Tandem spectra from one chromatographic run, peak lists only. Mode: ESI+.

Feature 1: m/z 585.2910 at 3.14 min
245.0618 4
363.0900 100
365.1057 50
554.5240 3
585.2913 94

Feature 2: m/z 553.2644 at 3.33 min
77.8707 1
333.0796 46
335.0948 27
500.3093 15
553.2626 100

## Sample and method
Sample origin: Cucumis melo
MS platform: Q Exactive
Sample: treatment: Bacillus FZB42; material: root
Title: bacterized plants
Tags: Bacterized plants
